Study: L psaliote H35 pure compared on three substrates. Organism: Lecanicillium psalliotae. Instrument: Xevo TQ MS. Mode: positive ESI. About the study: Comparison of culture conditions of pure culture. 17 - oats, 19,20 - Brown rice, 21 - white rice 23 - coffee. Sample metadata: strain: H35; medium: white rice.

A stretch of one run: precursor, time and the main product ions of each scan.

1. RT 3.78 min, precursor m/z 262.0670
{"mzs": [172.0348, 179.0616, 193.1008, 204.0727, 204.9514, 205.0846, 216.0107, 216.0233, 216.0436, 217.0266, 221.0782, 222.9749, 223.0578, 224.0572, 225.0721, 228.7658, 233.0778, 248.1514], "intensities": [40, 11, 15, 11, 20, 9, 24, 100, 11, 10, 21, 9, 13, 9, 13, 10, 10, 11]}

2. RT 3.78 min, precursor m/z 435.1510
{"mzs": [77.0420, 123.1205, 167.0689, 181.0446, 233.0819, 234.0827, 259.1291, 315.9453, 325.0833, 377.0662, 393.2195, 393.2905, 394.2945, 396.2758, 397.1323, 398.1635, 417.1539, 418.1638], "intensities": [15, 10, 10, 11, 62, 10, 11, 10, 12, 10, 18, 11, 10, 12, 31, 11, 100, 14]}

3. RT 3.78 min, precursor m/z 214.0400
{"mzs": [123.0406, 131.9306, 146.0604, 157.0928, 159.0945, 159.1224, 172.0206, 172.9945, 173.1319, 177.0113, 184.0860, 185.0943, 186.0950, 198.0127, 198.9957, 199.1458, 199.9712, 199.9834], "intensities": [26, 62, 18, 26, 26, 29, 21, 19, 25, 28, 62, 48, 100, 18, 23, 18, 23, 33]}

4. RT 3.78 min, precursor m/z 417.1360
{"mzs": [167.0695, 173.0618, 181.0499, 218.0490, 233.0822, 235.0937, 335.1783, 337.1920, 360.1318, 371.1474, 375.1663, 375.2162, 376.2183, 379.1291, 387.1304, 398.1559, 400.1915, 403.1667], "intensities": [100, 29, 19, 10, 58, 11, 13, 44, 10, 14, 11, 27, 9, 9, 26, 10, 10, 9]}

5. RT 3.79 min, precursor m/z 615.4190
{"mzs": [159.0652, 215.0926, 216.1221, 227.0895, 245.0965, 259.0807, 312.1805, 335.1802, 351.1739, 356.1118, 401.1848, 423.1143, 447.1091, 455.2245, 482.2503, 515.2850, 561.2988, 562.3102], "intensities": [32, 24, 100, 19, 23, 25, 33, 53, 34, 27, 20, 20, 16, 19, 16, 17, 39, 17]}

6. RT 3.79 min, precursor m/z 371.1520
{"mzs": [267.1496, 308.0914, 315.0601, 319.1797, 319.1946, 327.2317, 331.1533, 333.1653, 334.1671, 335.1817, 337.1967, 338.2001, 353.1907, 354.1219, 354.1985, 355.2062, 356.2070, 371.1468], "intensities": [3, 3, 7, 13, 3, 3, 4, 19, 5, 23, 100, 15, 29, 3, 8, 33, 6, 4]}

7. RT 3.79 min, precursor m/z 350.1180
{"mzs": [227.0842, 241.1015, 244.2279, 281.1212, 281.1390, 282.1411, 304.1570, 309.1256, 315.1571, 331.1882, 332.1877, 333.1642, 333.2085, 334.1641, 335.0979, 335.1693, 335.1822, 336.1761], "intensities": [18, 32, 18, 24, 32, 16, 18, 29, 39, 28, 21, 100, 28, 21, 18, 23, 44, 19]}

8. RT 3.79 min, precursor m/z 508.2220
{"mzs": [88.0228, 175.9743, 269.0892, 408.1985, 421.2123, 437.2659, 443.1228, 455.2695, 462.1766, 469.1608, 469.2224, 489.2288, 489.2914, 490.2151, 491.1504, 491.2216, 491.2957, 492.2732], "intensities": [34, 36, 50, 100, 41, 32, 38, 50, 57, 42, 36, 32, 96, 55, 63, 32, 80, 31]}

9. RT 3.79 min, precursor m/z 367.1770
{"mzs": [251.0783, 279.0479, 307.0977, 307.1354, 311.3016, 327.0775, 331.1518, 333.0833, 333.1631, 335.1788, 348.1792, 349.1613, 350.1937, 351.1688, 351.1883, 352.1689, 352.2032, 353.1886], "intensities": [11, 15, 11, 14, 13, 14, 19, 18, 35, 67, 19, 25, 22, 36, 28, 19, 22, 100]}

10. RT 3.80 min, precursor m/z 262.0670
{"mzs": [149.0688, 160.9559, 192.0938, 201.0914, 203.0708, 204.9491, 205.0463, 206.0515, 209.0812, 216.0174, 220.0707, 223.0560, 223.0864, 225.0705, 233.1510, 243.0708, 243.0820, 246.1877], "intensities": [27, 22, 21, 19, 21, 56, 22, 54, 22, 46, 21, 23, 21, 100, 21, 28, 66, 28]}

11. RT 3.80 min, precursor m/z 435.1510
{"mzs": [136.0555, 149.0952, 233.0784, 251.0569, 251.0932, 263.1360, 281.1270, 307.1093, 350.1103, 355.2413, 357.1303, 379.1340, 393.2278, 395.1692, 417.1536, 418.1369, 419.2344, 435.1510], "intensities": [32, 25, 49, 24, 21, 24, 24, 23, 38, 54, 21, 34, 30, 22, 100, 23, 32, 29]}

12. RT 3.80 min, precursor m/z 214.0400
{"mzs": [131.0457, 131.9313, 152.0033, 152.9970, 154.0598, 155.0689, 170.1138, 172.0539, 173.0624, 180.0086, 181.0037, 182.0000, 185.0543, 185.0936, 198.0183, 199.0086, 199.0318, 200.0092], "intensities": [20, 30, 17, 31, 16, 51, 28, 20, 33, 100, 33, 41, 21, 36, 52, 49, 22, 16]}

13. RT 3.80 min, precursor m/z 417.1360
{"mzs": [167.0702, 168.0746, 173.0586, 181.0521, 271.0282, 289.0370, 291.0377, 319.1834, 333.1488, 337.1963, 338.1942, 375.2165, 376.2115, 377.1753, 377.2071, 379.2094, 387.1432, 401.1502], "intensities": [75, 12, 17, 18, 31, 100, 32, 20, 12, 72, 16, 48, 13, 16, 16, 20, 16, 12]}

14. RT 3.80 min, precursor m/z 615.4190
{"mzs": [102.1082, 215.0824, 216.1194, 284.1046, 305.0419, 311.2126, 311.2267, 340.0896, 352.9490, 357.1041, 384.1524, 395.7607, 396.1245, 476.0802, 529.2275, 533.1157, 596.2339, 597.3224], "intensities": [60, 46, 79, 52, 100, 50, 38, 47, 42, 36, 39, 37, 48, 37, 46, 47, 33, 42]}

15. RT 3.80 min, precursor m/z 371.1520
{"mzs": [215.0874, 291.1186, 319.1857, 331.1096, 331.1484, 333.1624, 334.1733, 335.1736, 335.1944, 336.1804, 337.1946, 338.1996, 352.1815, 352.2076, 353.1891, 354.1931, 355.2004, 356.2054], "intensities": [25, 4, 5, 11, 6, 21, 5, 17, 8, 9, 50, 6, 4, 7, 100, 22, 26, 7]}

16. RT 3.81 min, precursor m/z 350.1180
{"mzs": [227.0867, 246.1083, 263.1245, 269.0388, 281.1347, 293.0844, 303.1599, 308.0663, 309.1312, 309.1685, 311.1385, 315.1976, 317.1716, 332.1374, 333.1611, 334.1618, 335.1091, 335.1806], "intensities": [32, 18, 22, 17, 34, 12, 17, 10, 32, 13, 19, 11, 22, 15, 100, 15, 11, 72]}

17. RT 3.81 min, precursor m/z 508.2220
{"mzs": [211.1370, 215.0871, 297.1296, 325.1420, 336.1690, 443.1829, 450.2445, 461.1926, 465.2403, 469.1770, 471.1629, 471.2657, 475.1599, 490.4993, 491.1414, 491.2630, 492.2901, 508.2199], "intensities": [15, 19, 15, 13, 20, 12, 24, 11, 14, 16, 17, 17, 17, 12, 13, 24, 15, 100]}

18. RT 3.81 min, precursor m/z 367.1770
{"mzs": [215.0866, 280.9821, 325.1325, 327.0836, 327.1758, 328.9577, 329.0986, 329.1290, 333.1628, 334.1537, 335.1800, 349.1585, 349.1944, 350.1587, 351.1728, 352.1750, 352.2082, 353.1926], "intensities": [28, 11, 10, 18, 12, 10, 11, 12, 57, 11, 31, 15, 19, 15, 100, 18, 13, 90]}

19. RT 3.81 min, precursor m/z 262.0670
{"mzs": [135.1182, 158.0518, 181.0753, 187.1120, 203.0693, 204.1067, 204.9521, 205.0664, 221.0397, 221.0784, 221.1048, 223.0441, 225.0698, 243.0786, 245.0744, 246.0728, 246.0994, 248.1305], "intensities": [20, 19, 26, 23, 23, 24, 30, 18, 66, 23, 24, 39, 94, 100, 22, 19, 19, 28]}

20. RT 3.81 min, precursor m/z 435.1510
{"mzs": [238.0296, 265.0836, 314.1604, 362.6833, 365.0760, 373.1588, 374.1320, 375.2124, 389.1990, 392.1631, 393.1830, 393.2216, 393.2924, 395.1226, 396.2686, 397.1625, 400.0225, 417.1569], "intensities": [80, 49, 100, 52, 57, 54, 93, 69, 66, 54, 60, 55, 64, 50, 54, 76, 63, 57]}

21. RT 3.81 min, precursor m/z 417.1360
{"mzs": [136.0650, 180.9562, 233.0774, 275.1266, 289.0266, 289.0378, 291.0330, 296.1410, 311.1302, 357.1660, 358.0899, 375.1408, 375.1759, 375.2184, 376.1346, 377.1917, 377.2282, 383.1277], "intensities": [38, 38, 40, 41, 34, 100, 60, 53, 45, 61, 35, 42, 68, 47, 34, 71, 43, 40]}

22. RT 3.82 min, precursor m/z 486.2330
{"mzs": [102.0939, 117.0351, 127.0404, 135.0451, 145.0212, 163.0387, 177.0485, 208.1451, 254.0430, 323.0919, 389.0896, 403.2451, 444.1360, 448.1952, 469.2586, 471.2455, 471.2766, 486.2330], "intensities": [15, 16, 13, 14, 15, 100, 17, 14, 22, 14, 14, 18, 13, 17, 13, 17, 18, 25]}

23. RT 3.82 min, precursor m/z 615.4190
{"mzs": [147.0801, 159.0694, 216.1195, 216.1314, 271.0768, 315.1212, 339.1503, 373.0924, 380.9928, 404.1891, 405.2050, 535.6809, 539.2216, 541.1540, 570.2391, 599.2095, 599.2560, 600.2614], "intensities": [23, 31, 50, 22, 21, 21, 26, 20, 44, 100, 22, 36, 19, 19, 20, 25, 33, 25]}

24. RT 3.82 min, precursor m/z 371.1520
{"mzs": [215.0854, 280.1454, 313.0871, 313.1021, 315.1281, 315.1590, 315.1942, 329.0810, 331.1119, 331.1519, 332.1128, 333.1385, 333.1671, 333.2012, 334.1359, 334.1671, 353.1903, 355.0663], "intensities": [8, 8, 7, 25, 7, 6, 15, 10, 100, 6, 19, 7, 49, 15, 11, 9, 15, 6]}

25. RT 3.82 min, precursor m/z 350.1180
{"mzs": [227.0933, 250.0447, 263.1243, 267.0764, 269.0397, 270.0430, 281.1315, 309.1286, 310.9373, 312.0627, 313.1069, 315.1529, 331.1098, 331.1350, 332.1414, 333.1633, 334.1674, 335.1785], "intensities": [15, 10, 24, 11, 85, 16, 57, 15, 10, 11, 13, 38, 17, 11, 31, 100, 11, 34]}

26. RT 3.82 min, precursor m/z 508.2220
{"mzs": [215.0886, 225.0802, 291.0735, 345.0787, 347.1828, 349.0104, 367.0807, 379.1559, 385.0995, 405.1264, 427.2042, 427.2377, 432.0428, 447.1972, 465.1569, 469.1486, 470.0916, 471.1761], "intensities": [73, 59, 58, 75, 58, 100, 44, 44, 47, 72, 63, 57, 45, 44, 76, 54, 47, 49]}

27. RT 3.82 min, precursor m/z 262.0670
{"mzs": [93.0698, 156.0520, 158.9810, 159.1193, 160.9637, 181.0013, 181.0808, 204.9459, 204.9585, 205.0447, 221.0379, 221.0781, 222.0396, 223.0206, 223.0604, 223.0863, 225.0720, 243.0824], "intensities": [20, 15, 23, 27, 19, 39, 25, 24, 15, 16, 88, 21, 21, 16, 16, 19, 100, 25]}

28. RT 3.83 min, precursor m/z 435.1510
{"mzs": [237.0678, 261.0245, 301.1016, 334.0478, 335.1353, 349.1009, 351.2108, 352.0383, 393.1114, 393.1451, 393.1960, 397.1464, 403.1763, 419.1634, 419.1991, 420.1640, 421.1743, 421.2064], "intensities": [54, 87, 72, 66, 63, 54, 54, 71, 56, 68, 55, 66, 50, 100, 68, 87, 50, 50]}

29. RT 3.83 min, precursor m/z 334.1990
{"mzs": [133.0654, 159.0622, 159.0829, 177.0915, 178.0933, 184.1697, 194.1175, 234.1488, 235.1525, 255.0901, 278.1753, 293.0236, 293.0915, 293.1324, 315.1947, 316.1995, 317.1562, 319.1474], "intensities": [43, 7, 7, 69, 14, 11, 20, 100, 18, 5, 5, 6, 9, 6, 35, 11, 6, 5]}

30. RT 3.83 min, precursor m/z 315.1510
{"mzs": [130.0653, 145.0663, 155.1206, 157.0745, 158.0635, 159.0805, 171.1117, 183.1140, 243.1506, 259.0901, 270.1598, 274.0631, 277.0597, 277.1027, 277.1451, 288.1711, 298.1544, 299.1591], "intensities": [6, 4, 4, 11, 8, 22, 8, 5, 8, 4, 21, 4, 4, 4, 4, 4, 100, 25]}

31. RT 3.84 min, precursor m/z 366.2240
{"mzs": [102.0900, 123.1187, 243.1814, 274.2183, 282.0857, 321.1640, 324.1419, 325.0887, 327.0743, 329.0955, 331.1470, 347.1827, 348.1758, 349.0718, 349.1616, 351.1732, 354.2267, 366.2202], "intensities": [29, 55, 31, 100, 31, 32, 29, 29, 47, 35, 32, 34, 35, 40, 69, 97, 40, 51]}

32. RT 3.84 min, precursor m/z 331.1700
{"mzs": [133.0655, 147.0906, 159.0838, 177.0919, 194.1156, 217.1039, 234.1508, 271.1030, 290.0843, 291.1170, 293.0230, 293.1002, 293.1264, 313.1852, 315.1943, 331.1666], "intensities": [34, 19, 13, 81, 17, 9, 100, 9, 7, 9, 19, 11, 17, 8, 64, 12]}

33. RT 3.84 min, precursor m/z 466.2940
{"mzs": [136.0625, 154.0740, 164.0568, 191.0706, 248.1861, 276.1829, 277.1946, 320.2047, 330.1882, 348.2038, 349.2047, 402.2851, 430.2814, 431.2816, 448.2930, 449.1980, 449.2969, 450.3028], "intensities": [11, 11, 4, 3, 13, 34, 5, 6, 7, 61, 12, 12, 20, 6, 100, 4, 27, 4]}

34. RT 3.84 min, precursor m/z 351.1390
{"mzs": [168.1008, 191.0722, 227.0910, 263.1199, 276.2093, 281.1345, 287.1653, 293.0929, 297.1405, 309.0996, 309.1273, 311.1451, 315.1525, 317.2047, 333.1633, 334.1772, 335.1431, 335.1764], "intensities": [11, 14, 12, 16, 12, 57, 11, 11, 11, 12, 15, 14, 20, 11, 100, 23, 11, 18]}

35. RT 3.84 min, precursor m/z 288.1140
{"mzs": [164.9608, 185.9148, 188.9106, 205.0889, 206.9148, 229.0670, 241.0978, 243.1471, 247.0652, 250.0618, 251.0465, 270.1338, 270.1551, 271.1696, 272.1526, 272.1993, 273.1873, 288.1178], "intensities": [27, 23, 33, 30, 29, 29, 45, 35, 24, 43, 25, 28, 89, 44, 31, 100, 53, 50]}

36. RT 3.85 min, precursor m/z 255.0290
{"mzs": [130.0638, 157.0510, 171.0624, 197.1120, 199.0497, 199.1503, 213.0705, 215.0216, 215.0820, 216.0630, 222.1053, 227.1867, 237.0725, 238.0912, 238.1377, 239.0227, 239.1121, 240.1143], "intensities": [54, 76, 49, 85, 74, 65, 77, 44, 100, 71, 39, 57, 52, 46, 41, 82, 51, 80]}

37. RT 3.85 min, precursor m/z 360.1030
{"mzs": [181.9798, 211.1343, 216.1532, 223.0853, 288.0779, 288.0942, 289.0964, 290.0796, 303.1157, 304.0475, 305.1067, 315.1109, 317.1692, 321.1198, 322.1273, 332.1445, 343.1497, 345.1650], "intensities": [49, 29, 29, 36, 32, 57, 62, 30, 45, 39, 38, 87, 28, 100, 39, 72, 64, 63]}

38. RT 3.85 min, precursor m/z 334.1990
{"mzs": [133.0631, 159.0611, 177.0928, 217.1038, 234.1506, 255.0873, 275.1212, 289.1866, 293.0210, 293.0977, 293.1322, 294.1282, 295.0692, 299.1939, 302.1762, 315.1589, 315.2026, 334.2032], "intensities": [68, 77, 61, 32, 95, 32, 29, 36, 62, 54, 45, 33, 33, 36, 29, 29, 45, 100]}

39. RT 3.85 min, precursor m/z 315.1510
{"mzs": [130.0640, 146.0616, 155.1190, 157.0774, 158.0612, 159.0859, 171.1139, 175.0849, 175.0960, 183.1126, 243.1501, 244.1535, 270.1597, 271.1617, 276.0835, 288.1676, 298.1547, 299.1580], "intensities": [6, 4, 6, 10, 9, 3, 13, 6, 3, 5, 15, 3, 27, 7, 3, 4, 100, 18]}

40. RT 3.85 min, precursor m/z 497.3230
{"mzs": [102.0905, 116.1081, 117.0362, 127.0378, 135.0479, 137.0465, 145.0283, 163.0376, 177.0540, 182.1197, 283.1546, 317.2319, 342.1867, 360.1790, 414.1609, 466.2373, 479.2505, 497.3223], "intensities": [4, 22, 3, 7, 3, 3, 8, 27, 4, 3, 4, 3, 5, 4, 3, 4, 9, 100]}

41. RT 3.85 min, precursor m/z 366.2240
{"mzs": [147.0455, 227.0915, 239.1485, 309.1813, 319.1396, 319.1572, 319.1904, 320.1956, 325.0817, 325.1576, 327.0784, 347.2356, 349.1602, 349.2016, 350.1902, 351.1546, 351.1761, 366.2274], "intensities": [35, 20, 22, 23, 15, 19, 83, 22, 21, 22, 17, 22, 27, 42, 16, 17, 43, 100]}

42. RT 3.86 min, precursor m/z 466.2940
{"mzs": [126.0763, 136.0654, 152.0537, 154.0725, 248.1865, 276.1829, 302.1933, 348.2024, 349.2071, 402.2795, 430.2787, 431.2821, 448.2233, 448.2900, 449.2918, 450.2354, 450.2916, 466.2990], "intensities": [5, 9, 6, 13, 19, 28, 10, 44, 12, 6, 31, 6, 6, 100, 25, 6, 6, 60]}

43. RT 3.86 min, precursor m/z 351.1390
{"mzs": [145.0923, 227.0883, 241.0936, 249.1115, 263.1271, 270.0777, 271.0861, 281.1391, 282.1396, 297.1418, 307.1456, 309.1238, 315.1494, 317.2092, 333.1628, 334.1714, 334.1986, 335.1819], "intensities": [11, 29, 10, 14, 14, 73, 16, 54, 14, 13, 12, 12, 14, 9, 100, 39, 11, 23]}

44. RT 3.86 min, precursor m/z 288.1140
{"mzs": [81.0725, 107.0535, 171.0238, 188.9051, 189.0371, 202.0414, 207.0224, 231.0168, 246.0343, 247.0884, 248.0511, 260.0494, 269.0958, 272.0948, 272.2022, 273.1849, 273.2099, 274.2166], "intensities": [16, 17, 22, 30, 17, 22, 84, 24, 91, 19, 21, 20, 18, 16, 100, 53, 19, 85]}

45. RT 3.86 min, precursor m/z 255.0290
{"mzs": [130.0679, 174.0516, 195.1207, 198.0773, 199.0158, 199.1123, 200.0273, 210.1347, 215.0858, 218.0349, 218.0480, 236.0480, 237.1679, 237.2562, 240.0818, 240.1194, 241.0777, 241.0931], "intensities": [30, 19, 19, 24, 43, 15, 47, 18, 36, 100, 66, 43, 19, 16, 24, 32, 19, 22]}

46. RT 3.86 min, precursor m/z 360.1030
{"mzs": [145.1040, 231.9940, 246.0382, 277.0515, 279.0284, 288.0880, 289.0999, 304.1163, 305.1060, 315.1139, 317.1683, 321.1157, 321.1303, 322.1178, 333.1357, 342.1207, 343.1539, 345.1601], "intensities": [21, 21, 20, 25, 33, 24, 20, 26, 23, 40, 31, 100, 40, 21, 20, 23, 37, 24]}

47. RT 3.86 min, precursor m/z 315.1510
{"mzs": [159.0811, 171.1147, 189.0312, 199.1097, 227.0833, 227.0931, 243.1488, 270.1588, 271.0870, 271.1130, 274.0667, 275.0533, 275.0750, 298.1445, 298.1583, 299.1627, 299.2017, 301.1382], "intensities": [12, 24, 14, 17, 12, 13, 35, 50, 17, 16, 29, 13, 13, 86, 100, 40, 16, 12]}

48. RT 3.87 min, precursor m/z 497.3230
{"mzs": [102.0928, 116.1083, 127.0400, 135.0468, 145.0308, 163.0394, 177.0529, 195.1585, 198.1454, 433.2300, 451.2411, 479.2351, 480.2162, 480.2515, 481.2120, 482.1235, 487.0879, 497.3256], "intensities": [18, 34, 27, 32, 35, 100, 31, 20, 33, 25, 19, 51, 19, 22, 20, 18, 20, 68]}

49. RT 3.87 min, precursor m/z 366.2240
{"mzs": [253.0523, 267.0719, 283.1016, 322.0742, 326.0987, 327.0545, 327.0766, 328.0637, 329.0753, 329.1245, 334.1005, 347.0952, 347.1586, 348.1003, 349.1996, 350.2248, 351.1734, 366.2202], "intensities": [29, 9, 9, 10, 11, 9, 16, 11, 26, 15, 8, 18, 17, 11, 22, 12, 18, 100]}

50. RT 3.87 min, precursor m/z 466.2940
{"mzs": [126.0800, 136.0619, 154.0731, 248.1847, 274.0610, 276.1814, 323.1097, 348.2033, 402.2906, 424.1335, 425.1422, 426.1497, 430.2792, 448.2067, 448.2906, 449.2973, 450.2816, 466.2989], "intensities": [12, 18, 27, 11, 9, 34, 7, 31, 8, 25, 8, 26, 19, 10, 77, 22, 7, 100]}

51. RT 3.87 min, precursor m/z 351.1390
{"mzs": [186.0003, 227.0849, 252.0655, 263.1231, 270.0802, 281.1376, 295.1468, 307.1526, 317.1736, 332.1995, 333.1571, 333.1706, 333.2055, 334.1613, 334.1916, 335.1788, 336.1409, 336.1785], "intensities": [20, 47, 18, 19, 59, 25, 23, 19, 21, 12, 35, 65, 26, 19, 22, 100, 13, 19]}

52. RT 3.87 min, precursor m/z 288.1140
{"mzs": [137.0648, 145.1016, 163.0316, 202.0383, 202.0510, 207.0232, 228.0206, 246.0338, 247.0352, 247.0933, 248.0504, 269.0960, 270.1751, 271.1578, 272.2063, 273.1896, 274.2227, 288.1136], "intensities": [9, 9, 10, 13, 11, 29, 9, 100, 19, 10, 21, 22, 13, 19, 12, 18, 14, 36]}

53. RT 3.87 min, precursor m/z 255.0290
{"mzs": [123.0438, 130.0670, 169.0481, 173.1015, 185.0830, 190.0495, 197.0710, 200.0270, 215.0807, 215.1239, 218.0390, 227.1436, 236.0525, 239.0811, 240.1125, 240.1229, 241.1010, 241.2148], "intensities": [8, 12, 8, 7, 11, 11, 9, 27, 7, 6, 100, 12, 14, 9, 7, 8, 63, 7]}

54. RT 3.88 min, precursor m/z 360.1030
{"mzs": [187.0037, 233.1212, 277.0565, 281.0495, 289.0984, 303.1191, 305.1036, 314.0541, 315.1120, 315.1434, 317.1760, 319.0945, 321.1017, 321.1191, 323.1081, 332.1322, 343.1413, 345.1597], "intensities": [39, 47, 37, 33, 55, 34, 32, 38, 56, 44, 30, 37, 31, 100, 32, 54, 55, 39]}

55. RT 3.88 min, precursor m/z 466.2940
{"mzs": [126.0760, 136.0638, 154.0726, 248.1867, 269.0965, 276.1838, 348.2054, 392.2009, 398.1542, 399.1562, 426.1504, 427.1497, 430.2682, 430.2892, 448.2947, 449.2158, 449.3010, 466.2995], "intensities": [6, 14, 21, 8, 9, 14, 15, 5, 31, 7, 100, 27, 6, 7, 40, 5, 11, 49]}

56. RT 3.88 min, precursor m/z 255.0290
{"mzs": [93.0739, 119.0847, 155.0615, 172.0362, 195.1178, 196.9705, 198.9739, 200.0257, 211.1493, 213.0667, 213.1223, 216.0240, 216.0643, 218.0385, 237.0661, 237.1664, 239.0816, 241.1030], "intensities": [8, 9, 7, 14, 8, 12, 8, 19, 14, 15, 8, 7, 11, 100, 7, 19, 9, 80]}

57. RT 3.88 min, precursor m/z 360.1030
{"mzs": [131.0731, 222.0772, 235.0453, 253.0545, 278.0578, 281.0503, 289.0848, 289.1016, 303.1179, 315.1110, 315.1529, 317.1339, 319.1104, 321.1175, 322.1085, 332.1372, 343.1605, 344.1898], "intensities": [19, 19, 22, 19, 19, 100, 32, 47, 27, 18, 26, 21, 30, 79, 17, 29, 37, 19]}

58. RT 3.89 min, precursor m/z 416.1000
{"mzs": [163.0769, 205.0842, 269.1006, 317.9759, 324.3290, 336.0798, 374.1097, 374.2061, 375.0888, 375.1794, 375.2151, 376.1021, 377.0299, 377.1311, 398.1531, 399.1428, 400.2545, 401.1605], "intensities": [16, 12, 21, 14, 19, 45, 25, 14, 76, 88, 15, 22, 12, 12, 100, 14, 19, 29]}

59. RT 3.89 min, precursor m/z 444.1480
{"mzs": [130.0656, 131.0693, 136.0612, 158.0595, 225.1054, 241.1020, 242.1100, 243.1143, 269.0959, 352.1530, 382.1570, 398.1538, 399.1556, 400.1556, 426.1498, 427.1521, 428.1525, 444.1525], "intensities": [19, 3, 3, 3, 7, 4, 3, 3, 32, 3, 3, 100, 20, 3, 99, 27, 5, 7]}

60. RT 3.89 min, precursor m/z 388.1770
{"mzs": [110.0217, 157.0768, 185.0710, 186.0810, 240.0771, 255.1189, 309.1071, 346.1264, 347.0987, 347.1390, 347.1660, 349.1541, 351.1742, 351.1940, 361.1262, 371.1366, 371.1751, 373.1466], "intensities": [6, 33, 100, 7, 8, 7, 11, 6, 6, 9, 7, 10, 15, 7, 7, 9, 11, 7]}

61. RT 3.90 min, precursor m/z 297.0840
{"mzs": [237.0691, 237.1127, 239.0836, 241.0905, 253.0999, 255.0635, 255.0808, 255.1128, 256.0846, 256.2650, 257.0952, 258.0956, 259.0655, 259.0794, 279.0777, 279.1169, 281.0917, 283.0058], "intensities": [27, 15, 18, 14, 21, 30, 100, 14, 25, 14, 32, 17, 17, 13, 20, 20, 39, 16]}

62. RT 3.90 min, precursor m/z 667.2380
{"mzs": [162.1620, 191.1433, 253.0525, 361.0862, 367.1982, 403.0994, 404.1029, 421.1081, 422.1150, 522.2192, 525.1318, 539.1147, 551.1430, 621.2669, 633.2429, 649.2183, 649.2524, 667.2462], "intensities": [6, 5, 7, 8, 6, 100, 11, 66, 23, 5, 6, 6, 5, 5, 4, 5, 6, 6]}

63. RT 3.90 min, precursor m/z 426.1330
{"mzs": [130.0651, 241.0602, 315.1362, 345.1569, 369.0291, 382.1570, 382.2127, 385.1720, 385.1934, 386.1508, 387.1742, 388.1437, 391.1649, 396.2352, 407.1617, 410.1519, 410.2567, 412.1267], "intensities": [21, 18, 25, 22, 34, 22, 100, 20, 18, 21, 62, 23, 29, 28, 21, 37, 20, 29]}

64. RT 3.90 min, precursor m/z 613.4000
{"mzs": [215.0828, 227.0826, 293.1314, 305.2880, 335.1776, 336.1816, 351.1740, 352.1762, 353.1902, 354.1932, 360.1280, 453.2092, 454.1507, 463.2253, 543.2869, 559.2919, 561.3112, 581.1386], "intensities": [7, 14, 8, 8, 27, 11, 29, 8, 100, 15, 10, 11, 12, 15, 9, 8, 10, 8]}

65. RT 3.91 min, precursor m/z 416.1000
{"mzs": [303.0616, 306.0134, 325.0683, 328.0027, 331.1513, 332.0030, 353.1842, 355.1901, 359.9365, 371.1527, 375.1688, 375.2096, 376.1136, 376.1735, 377.1425, 397.2245, 398.1623, 398.2292], "intensities": [31, 32, 27, 24, 32, 24, 30, 32, 25, 29, 100, 42, 45, 26, 35, 28, 32, 37]}

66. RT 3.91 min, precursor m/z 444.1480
{"mzs": [131.0725, 136.0631, 236.0132, 236.0433, 359.1848, 387.1522, 398.1312, 398.1562, 399.1550, 401.1511, 403.0638, 403.1367, 403.1634, 404.1582, 405.1533, 405.1870, 426.1461, 428.1618], "intensities": [20, 100, 30, 29, 27, 28, 29, 63, 26, 21, 28, 51, 30, 24, 37, 22, 60, 20]}

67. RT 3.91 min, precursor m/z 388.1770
{"mzs": [185.0710, 242.0771, 265.0828, 293.0919, 315.9491, 333.1639, 347.1254, 348.1323, 349.1341, 349.1536, 349.1696, 351.1719, 370.1181, 370.6984, 371.0540, 371.0966, 371.1730, 373.1631], "intensities": [55, 39, 35, 36, 52, 58, 100, 93, 68, 50, 90, 63, 37, 59, 36, 65, 40, 44]}

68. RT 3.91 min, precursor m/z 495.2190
{"mzs": [223.0386, 232.0587, 269.0923, 329.1645, 371.2306, 424.1460, 445.1729, 449.2104, 450.1699, 451.1056, 453.1231, 459.1987, 461.1977, 477.1931, 477.2159, 478.2087, 478.2696, 479.1976], "intensities": [63, 71, 38, 54, 43, 96, 70, 46, 38, 52, 42, 53, 42, 88, 100, 84, 43, 64]}

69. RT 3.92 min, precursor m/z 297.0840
{"mzs": [141.0108, 185.1331, 215.9732, 216.9561, 227.0471, 237.0658, 239.0848, 241.0919, 241.1099, 253.0992, 255.0792, 255.1154, 256.1106, 257.0966, 258.1006, 278.1406, 281.0941, 281.1360], "intensities": [12, 10, 6, 11, 7, 13, 21, 18, 7, 11, 43, 9, 7, 100, 15, 6, 7, 17]}

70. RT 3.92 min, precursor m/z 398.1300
{"mzs": [191.0150, 200.1651, 227.0347, 239.0380, 256.9776, 279.0681, 317.1704, 319.1360, 335.1716, 345.1056, 347.1375, 351.1668, 353.2102, 357.1998, 359.0442, 359.1834, 361.1754, 361.2024], "intensities": [40, 35, 49, 46, 37, 42, 38, 42, 73, 33, 59, 42, 54, 60, 37, 100, 44, 41]}

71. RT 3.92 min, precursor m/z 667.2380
{"mzs": [184.0782, 302.0909, 329.0749, 329.0905, 330.1323, 349.3000, 352.0243, 355.0766, 361.0891, 379.1069, 404.1039, 419.0473, 421.1054, 438.1295, 533.1327, 555.1876, 562.1284, 649.3069], "intensities": [39, 45, 77, 49, 51, 40, 41, 64, 100, 34, 33, 36, 96, 49, 33, 40, 46, 47]}

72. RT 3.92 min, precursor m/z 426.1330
{"mzs": [174.0814, 176.1067, 188.1667, 262.1603, 345.1668, 347.1389, 347.1765, 362.1633, 382.2212, 385.1868, 386.1841, 387.1841, 388.1782, 389.1584, 390.1600, 407.1588, 407.2126, 410.1356], "intensities": [30, 31, 33, 40, 92, 49, 37, 28, 48, 52, 35, 100, 33, 40, 28, 55, 28, 42]}

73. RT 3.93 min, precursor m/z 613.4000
{"mzs": [254.0987, 265.0306, 265.1004, 355.0722, 399.2557, 439.1757, 448.2196, 455.1353, 479.0973, 515.9009, 519.4910, 560.1399, 567.1677, 575.2653, 575.3020, 595.2083, 595.2379, 598.1506], "intensities": [23, 20, 28, 20, 21, 27, 29, 30, 21, 19, 18, 18, 18, 100, 17, 20, 19, 21]}

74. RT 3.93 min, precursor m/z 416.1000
{"mzs": [206.1176, 333.1509, 335.1818, 336.1924, 357.0338, 374.2064, 375.1306, 375.1701, 375.1859, 375.2092, 376.1722, 376.2066, 377.1508, 379.1791, 383.1592, 399.1737, 400.1759, 401.1975], "intensities": [82, 31, 100, 32, 44, 70, 37, 53, 35, 76, 31, 34, 98, 33, 46, 37, 39, 37]}
